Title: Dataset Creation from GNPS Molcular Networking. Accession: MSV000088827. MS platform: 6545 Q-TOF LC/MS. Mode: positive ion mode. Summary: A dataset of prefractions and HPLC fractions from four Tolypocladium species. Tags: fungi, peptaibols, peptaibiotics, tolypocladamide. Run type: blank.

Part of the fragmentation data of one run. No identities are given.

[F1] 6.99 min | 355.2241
mass/charge|Rel. Int.
94.0575|55
144.0880|48
145.0993|24
154.0752|100
155.0882|14
157.0658|87
158.0733|78
168.1143|15
169.0982|39
170.1049|28
172.0876|19
185.1320|16
197.0977|15
207.1109|31
234.1037|23
250.1324|24
250.1538|4
310.1454|12

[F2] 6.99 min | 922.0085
mass/charge|Rel. Int.
528.2993|21
677.9869|4
790.0215|2
863.8875|8
881.2889|4
922.0164|100

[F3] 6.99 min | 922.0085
mass/charge|Rel. Int.
95.0098|25
251.9684|9
279.9184|11
378.1685|7
553.3256|2
621.2110|8
678.9957|2
789.4825|9
789.9903|7
792.9623|3
922.0139|100

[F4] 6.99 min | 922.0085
mass/charge|Rel. Int.
145.9354|21
216.9530|20
321.9333|7
361.9399|21
391.9880|23
433.9488|6
598.0234|2
657.9681|29
677.8282|22
677.9818|13
678.9602|25
678.9883|6
789.1896|19
789.9999|15
922.0138|100

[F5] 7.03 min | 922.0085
mass/charge|Rel. Int.
277.2354|24
277.2790|1
405.1061|7
855.6023|4
903.8334|4
922.0078|100

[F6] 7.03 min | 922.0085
mass/charge|Rel. Int.
109.0997|5
165.1634|6
557.8361|2
614.8264|11
768.3371|8
789.9756|15
845.2450|3
880.8658|22
880.9854|1
922.0068|100

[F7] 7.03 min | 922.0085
mass/charge|Rel. Int.
105.0415|12
216.9558|13
229.9264|6
236.9564|4
238.9569|5
280.8380|16
299.9248|26
454.9342|4
543.9628|10
565.9617|12
677.9809|20
789.9950|28
873.3901|8
922.0122|100

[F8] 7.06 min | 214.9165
mass/charge|Rel. Int.
96.9267|100
96.9477|2
118.0661|89
127.0522|25

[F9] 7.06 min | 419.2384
mass/charge|Rel. Int.
89.0583|9
277.3183|9
341.1209|19
342.1210|32
363.2151|11
384.7806|5
391.1267|10
401.1693|5
419.2405|100

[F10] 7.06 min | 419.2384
mass/charge|Rel. Int.
111.0416|87
233.9378|8
282.0434|17
290.7942|22
300.1125|100
325.1452|23
328.1615|39
331.2242|23
373.2575|3

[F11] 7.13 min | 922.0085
mass/charge|Rel. Int.
321.9311|11
565.9578|6
677.9766|3
815.8690|18
815.9493|1
922.0048|100

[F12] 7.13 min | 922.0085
mass/charge|Rel. Int.
93.0138|81
95.0102|85
134.0688|17
213.0876|15
238.9557|20
260.9536|30
341.9311|22
415.1346|38
433.9402|31
453.9493|18
472.9420|24
525.3207|32
565.9609|10
566.9372|20
657.9685|63
789.9827|100
807.9901|43
922.0092|69

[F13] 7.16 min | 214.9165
mass/charge|Rel. Int.
96.9259|100
96.9476|5
128.0598|23
172.1115|54

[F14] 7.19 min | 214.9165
mass/charge|Rel. Int.
56.0590|56
65.0402|7
101.0167|5
117.0715|27
119.0844|60
140.9165|100
141.9119|85
144.0642|26
157.0240|33
158.0811|94
172.1022|79
174.8733|22
185.8630|38
186.0900|15
187.1145|35
188.1203|71

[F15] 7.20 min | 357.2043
mass/charge|Rel. Int.
133.0628|10
146.1187|2
161.1341|9
183.1154|16
186.0996|9
217.1605|8
225.1694|5
229.1274|8
237.1388|2
270.2798|8
274.1466|11
295.1682|10
313.2167|26
321.1876|2
327.1299|12
339.1990|3
340.2011|9
357.2061|100

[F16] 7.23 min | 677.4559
mass/charge|Rel. Int.
174.1272|100
175.1317|23
177.1143|7
243.1947|5
280.1737|4
346.1069|6
347.2509|19
362.1846|3
363.0598|2
371.2441|5
407.1004|2
407.1604|11
504.3389|14
504.8785|4
505.3400|8
506.3407|9
677.4651|6

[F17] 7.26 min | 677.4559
mass/charge|Rel. Int.
67.0170|5
117.0908|7
133.0823|7
174.1282|100
175.1309|56
221.1342|4
347.2457|18
347.2652|13
348.2498|12
372.2541|2
599.2610|3
622.3973|4

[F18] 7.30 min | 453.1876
mass/charge|Rel. Int.
168.0658|14
179.1396|9
215.1261|17
345.1520|23
358.8277|12
374.0367|1
374.1008|48
379.0860|29
395.1846|13
398.8476|19
435.1657|21
446.2391|30
453.1882|100

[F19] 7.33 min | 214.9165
mass/charge|Rel. Int.
84.9369|12
84.9599|98
96.9281|6
112.9653|100
114.9384|20
146.0688|39
157.0900|27
159.0906|68
199.0356|72

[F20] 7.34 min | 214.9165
mass/charge|Rel. Int.
56.9436|54
56.9655|78
57.2936|21
143.0820|100

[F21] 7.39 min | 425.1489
mass/charge|Rel. Int.
60.0530|21
73.0641|100
90.9758|27
126.0908|35
284.8528|28
293.7997|52
308.1483|56

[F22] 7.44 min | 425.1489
mass/charge|Rel. Int.
83.0846|100
211.0936|67
242.2271|18
251.0076|52
297.0497|10

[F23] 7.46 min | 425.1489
mass/charge|Rel. Int.
88.0838|31
149.0576|8
170.0667|1
181.1191|35
201.1283|11
203.1611|44
209.1349|31
300.1957|46
329.2136|18
329.2381|2
353.8131|19
358.8560|18
425.1512|100

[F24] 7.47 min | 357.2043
mass/charge|Rel. Int.
103.0375|3
170.9286|4
185.0963|4
188.1527|3
201.1301|2
222.8758|3
278.1153|3
291.1279|2
296.7270|1
311.1971|4
313.2193|5
316.1830|3
317.0859|3
323.1949|2
339.1976|43
340.1990|6
341.1995|3
357.2074|100

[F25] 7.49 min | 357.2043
mass/charge|Rel. Int.
73.0459|7
120.0905|3
159.1187|4
171.0797|10
183.1180|1
183.1522|3
225.1252|2
229.1218|2
243.1366|2
301.1824|2
311.1992|2
339.1952|67
340.1987|43
357.2071|100

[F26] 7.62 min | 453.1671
mass/charge|Rel. Int.
56.9649|100
56.9907|4
58.0634|32
105.0017|25
109.1011|91
119.0831|67
141.0345|60
195.1172|44
203.9367|18

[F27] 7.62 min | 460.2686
mass/charge|Rel. Int.
92.0777|3
99.0430|3
119.0850|100
120.0885|15
135.0793|27
147.0644|2
281.1381|2
282.1404|3
290.2421|3
323.1950|4
392.2046|4
415.2144|6
416.2137|6
417.2115|4
420.1750|2

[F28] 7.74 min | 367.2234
mass/charge|Rel. Int.
81.0710|24
129.0554|9
133.0945|19
253.8525|6
296.1235|16
314.9931|3
315.1974|6
337.1411|11
367.2247|100

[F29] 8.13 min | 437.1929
mass/charge|Rel. Int.
70.0640|17
248.7283|12
259.2947|2
260.1012|4
289.9667|32
303.1204|78
317.1618|14
355.1576|16
361.1753|10
371.2452|16
437.1937|100

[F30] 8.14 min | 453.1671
mass/charge|Rel. Int.
83.0502|94
135.0180|8
251.1792|100
251.2502|3
274.0440|48
393.1443|63

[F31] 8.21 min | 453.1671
mass/charge|Rel. Int.
105.0694|48
215.1644|28
237.1716|4
265.1933|48
389.2102|18
410.1819|16
412.1591|13
415.2031|33
453.1670|100

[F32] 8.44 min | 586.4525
mass/charge|Rel. Int.
59.0496|100
64.0152|25
87.0781|31
101.0935|33
102.0972|11
133.0850|5
145.1209|69
146.1229|22
199.9903|14
203.1629|46
319.2495|12
378.2213|21
505.1493|21
572.0743|8
586.4510|4

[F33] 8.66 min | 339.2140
mass/charge|Rel. Int.
103.0389|13
149.0576|26
157.0998|16
187.1099|9
249.2215|8
253.1593|5
265.0519|11
270.8753|20
296.1343|8
296.9386|5
327.0913|3
339.2159|100

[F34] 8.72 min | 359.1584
mass/charge|Rel. Int.
88.9948|5
93.0686|8
131.0700|11
225.9149|3
227.1442|6
257.1146|4
266.0523|5
269.1897|3
271.1088|2
282.1905|8
285.1265|4
286.1413|2
300.1653|4
315.2326|5
317.2242|4
319.2706|9
344.1864|2
359.1577|100

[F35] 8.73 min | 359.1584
mass/charge|Rel. Int.
107.0853|20
117.0736|3
158.0718|54
162.1323|100
175.0457|36
176.1097|40
180.0903|25
295.1829|15
345.2330|27

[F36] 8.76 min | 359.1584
mass/charge|Rel. Int.
103.0396|10
141.1293|12
198.9274|36
209.0053|5
212.1225|8
235.1250|15
239.1307|8
251.1783|8
255.1370|9
263.1780|43
297.2229|15
313.6807|3
315.2333|23
316.8522|5
319.8704|12
329.2069|10
344.1703|27
359.1582|100

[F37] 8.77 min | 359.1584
mass/charge|Rel. Int.
70.0636|45
83.0469|72
95.0845|67
96.9275|35
168.8638|56
171.1025|100
179.0849|62
179.1118|3
185.0999|25
201.0903|38

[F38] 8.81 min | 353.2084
mass/charge|Rel. Int.
102.0677|3
183.0580|3
200.0424|3
263.2365|3
313.0531|4
318.2151|9
335.1981|100
335.7263|3
336.2023|32
337.2060|5
351.0506|3

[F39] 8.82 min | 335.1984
mass/charge|Rel. Int.
124.0986|11
133.0861|50
219.0975|26
219.1371|42
227.9448|27
277.2139|25
335.2015|100

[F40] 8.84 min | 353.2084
mass/charge|Rel. Int.
58.9650|5
182.9203|4
207.1734|31
237.2020|27
283.1794|12
293.1622|31
335.1341|10
335.1990|100
335.7701|10
336.2008|34
337.1737|28
337.2006|34

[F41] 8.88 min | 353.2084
mass/charge|Rel. Int.
56.9652|13
62.9831|23
109.0360|11
117.0712|20
124.9912|46
128.0560|84
137.0606|29
151.0074|93
155.0842|100
155.1081|6
158.0685|23
211.1517|15
291.1087|10
297.1229|9
300.2334|25

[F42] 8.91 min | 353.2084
mass/charge|Rel. Int.
125.0187|72
128.0437|35
187.0408|35
187.1174|32
191.0715|17
223.8761|55
234.1222|100
240.8852|57
250.8858|36
273.1454|9
309.1878|39
313.1315|98
315.2220|11
335.2028|41
335.2166|17
336.2039|84
350.2308|24
353.2137|51

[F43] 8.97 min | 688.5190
mass/charge|Rel. Int.
73.0665|100
117.0894|7
132.9619|35
176.1404|11
178.1142|51
291.2153|19
292.2228|6
592.3620|20
592.7828|15
606.9832|8
608.3733|6
671.4868|16
672.4970|32
673.4442|5
688.5168|58

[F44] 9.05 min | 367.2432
mass/charge|Rel. Int.
281.1761|18
289.1143|3
310.8311|4
329.8559|21
332.1554|10
349.2064|4
367.2458|100

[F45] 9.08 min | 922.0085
mass/charge|Rel. Int.
211.0858|4
279.1709|3
545.9503|5
657.9583|3
789.9853|13
807.2516|11
844.1663|5
922.0048|100

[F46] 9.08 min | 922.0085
mass/charge|Rel. Int.
61.0302|29
112.0761|42
247.9334|58
248.9142|78
250.9084|62
319.9300|12
457.0951|28
522.2355|28
566.9515|22
583.9652|42
657.9753|31
677.9734|4
678.9810|15
702.9862|8
719.4075|2
789.9956|21
790.9898|16
922.0125|100

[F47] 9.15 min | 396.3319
mass/charge|Rel. Int.
68.0498|44
91.0497|61
161.0276|36
161.0536|2
228.9118|100
307.0945|39

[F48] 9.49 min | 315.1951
mass/charge|Rel. Int.
102.0919|100
103.0920|20
123.1142|15
145.0955|14
147.0835|33
149.0952|39
187.1131|90
188.1157|63
203.1447|18
215.1037|16
216.1834|31
226.1701|19
227.1442|32
228.1808|28
236.1515|28
269.1924|71
271.2034|46
315.1914|87

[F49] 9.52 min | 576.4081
mass/charge|Rel. Int.
89.0604|100
103.0399|7
103.0754|34
105.0451|38
121.0629|32
121.1026|7
133.0857|34
165.0894|15
191.1089|11
233.1943|40
235.1962|16
277.0977|19
277.2174|33
331.2155|32
335.2072|10
341.1003|9
441.3139|9
497.0585|14

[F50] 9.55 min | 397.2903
mass/charge|Rel. Int.
143.0834|8
143.0971|6
155.0697|39
163.0747|11
183.1025|6
210.1521|10
219.0668|14
227.1261|1
254.0995|11
271.1508|55
296.2827|23
340.8056|5
353.2024|16
356.0418|15
357.1767|3
358.1626|4
382.2061|11
397.2895|100

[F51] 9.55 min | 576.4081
mass/charge|Rel. Int.
89.0607|10
133.0848|100
165.0971|9
177.1127|25
279.1210|31
307.8313|17
485.1969|41
535.1569|20
539.1085|16
559.3927|9
576.4089|8

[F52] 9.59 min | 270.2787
mass/charge|Rel. Int.
58.0657|8
62.0611|2
84.0822|10
85.0861|4
85.0992|1
86.0609|1
96.0874|11
102.0932|12
121.0646|19
148.0831|1
173.1311|2
188.1155|4
212.2394|11
226.1314|3
239.0858|8
252.9071|3
256.2357|5
270.2810|100

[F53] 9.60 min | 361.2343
mass/charge|Rel. Int.
72.0820|7
151.0973|11
214.9188|12
229.1592|20
255.1657|2
347.1834|10
361.2353|100

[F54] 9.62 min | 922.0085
mass/charge|Rel. Int.
157.1215|4
797.7041|1
901.0360|3
922.0089|100

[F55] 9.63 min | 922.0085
mass/charge|Rel. Int.
103.0384|14
433.9393|15
545.9556|11
747.0323|12
790.0134|5
794.7575|5
801.9546|8
922.0019|100

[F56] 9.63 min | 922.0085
mass/charge|Rel. Int.
175.9871|66
209.9507|9
239.9751|11
270.2744|34
321.9274|81
432.9482|6
524.7916|10
565.9628|32
657.9668|10
677.9856|16
678.9808|17
730.3351|8
769.9809|7
789.9954|27
790.9849|61
793.3768|8
819.9962|18
922.0015|100

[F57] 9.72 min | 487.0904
mass/charge|Rel. Int.
69.0328|97
87.0427|27
114.0932|22
123.1179|100
136.0225|62
183.1149|15
336.0894|17
462.9473|26

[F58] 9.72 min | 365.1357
mass/charge|Rel. Int.
57.0705|16
81.0285|13
85.0633|22
126.0502|8
164.9920|12
185.0385|11
262.2137|26
265.0795|7
276.1753|4
292.2010|7
308.1481|4
337.1936|6
365.1348|100

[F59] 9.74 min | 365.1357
mass/charge|Rel. Int.
146.9828|9
203.0524|10
267.2007|8
277.1438|9
280.9185|26
321.1694|2
325.8856|23
357.2955|3
365.1368|100

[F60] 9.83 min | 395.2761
mass/charge|Rel. Int.
83.0847|4
103.0743|4
133.0824|4
177.1156|1
199.0669|1
199.1138|4
231.1196|2
275.8752|10
312.1876|3
326.9596|4
352.1648|3
354.1138|2
354.1473|5
357.1709|7
395.2774|100

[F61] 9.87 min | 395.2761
mass/charge|Rel. Int.
199.0745|5
264.9832|2
315.1847|6
357.1781|4
395.2769|100

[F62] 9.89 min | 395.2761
mass/charge|Rel. Int.
80.9489|3
89.0592|3
117.0916|4
274.1725|2
295.1103|2
310.1399|2
321.2589|1
330.8404|4
353.1494|4
357.1783|3
380.2757|5
395.2769|100

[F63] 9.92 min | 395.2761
mass/charge|Rel. Int.
55.0559|99
56.9652|83
57.0698|100
71.0595|41
151.0088|43
198.1001|87
260.7860|31

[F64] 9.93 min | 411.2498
mass/charge|Rel. Int.
119.0867|100
185.1553|66
259.0977|31
276.1635|6
297.6880|15
298.0454|56
365.1354|2
392.9505|24
393.2039|43
397.1701|30

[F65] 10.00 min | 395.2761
mass/charge|Rel. Int.
65.0380|24
205.0541|100
205.1108|2
218.1269|36
241.1616|40
262.1000|29

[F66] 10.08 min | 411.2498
mass/charge|Rel. Int.
133.0848|76
160.1083|5
177.1111|44
191.1055|100
261.1281|35
369.1354|11
371.9928|81

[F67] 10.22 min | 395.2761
mass/charge|Rel. Int.
102.0690|14
102.1232|1
268.8721|5
308.2158|7
316.0369|1
326.9654|4
349.2370|8
359.1440|3
379.1570|1
395.2767|100

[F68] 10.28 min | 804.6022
mass/charge|Rel. Int.
57.0358|15
59.0499|100
73.0647|19
133.0838|11
184.0726|15
334.3127|10
376.1909|14

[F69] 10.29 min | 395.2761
mass/charge|Rel. Int.
55.0542|59
84.9585|31
224.9142|58
224.9424|3
228.8437|8
247.0842|100

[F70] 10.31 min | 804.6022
mass/charge|Rel. Int.
59.0499|41
115.0745|47
117.0909|100
189.1525|79
221.1399|48
233.1788|19
291.2155|64
298.3152|10
642.8644|7
655.2980|3
656.0411|28
804.6027|91

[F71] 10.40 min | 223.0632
mass/charge|Rel. Int.
57.0689|8
58.0663|9
86.9934|11
184.1141|3
207.0337|100
208.0332|10
209.0307|2

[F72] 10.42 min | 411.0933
mass/charge|Rel. Int.
133.1299|1
256.9282|2
328.0772|2
411.0923|100

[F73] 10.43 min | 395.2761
mass/charge|Rel. Int.
163.1116|15
165.0916|12
237.2189|9
266.9965|12
290.0671|8
331.1881|5
339.0382|4
379.3134|1
380.0788|5
395.2753|100

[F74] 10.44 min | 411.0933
mass/charge|Rel. Int.
200.9565|2
298.1413|3
318.8736|2
351.1421|3
411.0941|100
